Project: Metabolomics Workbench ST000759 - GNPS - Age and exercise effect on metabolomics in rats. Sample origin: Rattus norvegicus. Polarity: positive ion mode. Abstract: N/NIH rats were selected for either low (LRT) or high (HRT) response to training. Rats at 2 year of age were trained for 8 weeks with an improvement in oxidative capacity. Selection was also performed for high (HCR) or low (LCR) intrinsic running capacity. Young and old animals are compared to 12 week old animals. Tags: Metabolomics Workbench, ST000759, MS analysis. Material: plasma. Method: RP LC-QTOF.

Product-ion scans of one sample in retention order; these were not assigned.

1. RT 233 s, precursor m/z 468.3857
strong (>30%): 468.391 283.174
medium (5-30%): 451.365 133.084 89.062
weak (<5%): 239.142 451.417 177.116 433.393 195.122 159.077

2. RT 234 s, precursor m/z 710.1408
strong (>30%): 537.020 100.111 710.139 615.065
medium (5-30%): 599.038 135.064 675.112 197.082
weak (<5%): 525.007 83.087 593.144 693.111 675.084 597.128

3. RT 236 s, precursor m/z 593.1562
strong (>30%): 355.067 489.290 267.002 530.921 413.273 593.154 355.086 328.974 576.154 558.452
medium (5-30%): 532.876 428.903 73.048 576.376 488.964 281.052

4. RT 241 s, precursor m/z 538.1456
strong (>30%): 281.051 223.064 538.147 207.032
medium (5-30%): 521.115 297.083 299.063 415.036 326.970 431.069 503.108 265.015
weak (<5%): 341.010 225.045 478.050

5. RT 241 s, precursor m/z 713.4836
strong (>30%): 713.484
medium (5-30%): 528.277 219.174 472.203 163.110
weak (<5%): 323.170 584.343 677.387 618.074 413.257 593.385 530.456 457.165 602.048 540.035 696.439 696.467 654.438 539.015 416.140 619.416 540.008 653.383 458.181 660.249 653.442 135.058 59.062

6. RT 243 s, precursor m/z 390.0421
strong (>30%): 311.291 373.329 149.024
medium (5-30%): 329.906 129.052 348.196 373.315 159.081 181.049 355.271 329.889 329.864
weak (<5%): 141.091 88.107 330.003 311.314 206.989

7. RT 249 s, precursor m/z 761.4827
strong (>30%): 761.485 219.174
medium (5-30%): 744.461
weak (<5%): 179.107 688.396

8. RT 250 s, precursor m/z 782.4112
strong (>30%): 782.411
medium (5-30%): 184.073
weak (<5%): 722.365 623.502 765.523 413.263 764.505 593.506 88.115 659.160 765.426 747.234 722.238 722.451

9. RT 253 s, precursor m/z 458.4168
strong (>30%): 398.295 88.113 458.418
medium (5-30%): 173.040 423.392 286.167 285.165 174.043 397.286 423.422 441.321 441.407 399.251
weak (<5%): 441.387 400.336 398.268 88.075 155.040

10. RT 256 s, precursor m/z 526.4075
strong (>30%): 526.406 177.090 327.186
medium (5-30%): 133.066 509.398 402.973
weak (<5%): 509.414 133.083 341.174 89.061 491.039 262.108 327.215 354.271

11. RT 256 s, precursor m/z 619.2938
strong (>30%): 619.296
medium (5-30%): 589.281
weak (<5%): 533.222 117.009 563.231 247.118 361.153 339.243 321.231 305.096 563.250

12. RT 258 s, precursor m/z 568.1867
strong (>30%): 568.187 355.069 371.102 281.051 519.137
medium (5-30%): 237.079 415.038 326.972 297.086 266.996 503.086 223.065
weak (<5%): 191.015 207.073 147.064 341.017 207.037

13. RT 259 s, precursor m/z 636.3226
strong (>30%): 619.294
medium (5-30%): 636.315 589.280
weak (<5%): 417.228 601.170

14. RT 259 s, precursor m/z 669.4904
strong (>30%): 669.488
medium (5-30%): 610.421 486.424
weak (<5%): 279.088 413.259 59.061 446.451 279.135 587.380

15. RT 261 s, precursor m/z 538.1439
strong (>30%): 223.063 281.051 207.032 521.118 538.145
medium (5-30%): 299.062 297.082 503.106
weak (<5%): 191.001

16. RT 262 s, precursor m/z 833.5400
strong (>30%): 833.542
medium (5-30%): 219.175 704.390 686.376 524.273 760.453
weak (<5%): 542.287 362.166 816.509 648.329 163.112 184.073 630.315 380.184 742.450 413.269 815.561 468.222 414.274 660.001 798.073 486.217 757.544 760.427 491.475 592.269 442.301 815.483

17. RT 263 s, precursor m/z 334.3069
strong (>30%): 334.306
medium (5-30%): 273.983 111.040
weak (<5%): 317.153

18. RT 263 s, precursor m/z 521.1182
strong (>30%): 281.049 223.064
medium (5-30%): 297.078 207.042 207.027 299.059 191.006 223.080
weak (<5%): 360.317

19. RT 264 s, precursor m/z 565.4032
strong (>30%): 565.405
medium (5-30%): 485.341 427.291 295.206 361.253 209.129 548.477 133.106 505.109
weak (<5%): 208.124 413.322 131.083 360.328 157.097

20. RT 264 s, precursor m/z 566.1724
strong (>30%): 360.327

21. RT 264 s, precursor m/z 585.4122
strong (>30%): 585.413
medium (5-30%): 177.090
weak (<5%): 371.204 133.065 178.095 413.260 498.286 59.063

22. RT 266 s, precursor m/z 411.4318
strong (>30%): 88.113 411.430 338.342 74.098 109.100
medium (5-30%): 310.179 394.292 324.326 152.030 83.089 151.031 375.367 150.028 123.078 263.235 181.163 351.204 329.242 137.129
weak (<5%): 67.054 102.127 57.075 100.113 69.070 127.085 127.114

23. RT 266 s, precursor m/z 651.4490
strong (>30%): 416.252 198.087 219.174 184.071
medium (5-30%): 261.113 634.421 540.073 606.309 185.071 413.273 135.059 571.452 564.400 615.418 542.454 130.022
weak (<5%): 130.030 634.466 556.104 478.051 184.051

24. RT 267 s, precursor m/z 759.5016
strong (>30%): 759.505 219.174 184.073
medium (5-30%): 177.127 742.466 742.488
weak (<5%): 360.308 741.501 185.077 369.279 203.143

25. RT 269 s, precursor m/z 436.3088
strong (>30%): 376.289 391.284 149.023
medium (5-30%): 279.157 167.034 374.276 419.314
weak (<5%): 419.156 113.134 71.089 418.397 261.156

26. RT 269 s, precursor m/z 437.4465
strong (>30%): 100.113 437.446
medium (5-30%): 377.291 392.286 83.087 149.024
weak (<5%): 88.112 391.289 150.026

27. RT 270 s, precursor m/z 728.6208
strong (>30%): 391.283 149.022
medium (5-30%): 279.156 167.033
weak (<5%): 261.147 728.619

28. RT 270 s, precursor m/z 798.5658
strong (>30%): 780.550 798.557 391.283
medium (5-30%): 184.073 149.023

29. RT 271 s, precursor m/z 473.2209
strong (>30%): 417.159 473.222
medium (5-30%): 147.020 361.096 413.266
weak (<5%): 305.035 165.031 229.002 147.117

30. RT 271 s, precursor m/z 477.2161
strong (>30%): 417.156 335.176
medium (5-30%): 361.096 279.114 271.205 305.032 223.050 215.143 477.213
weak (<5%): 243.174 213.161
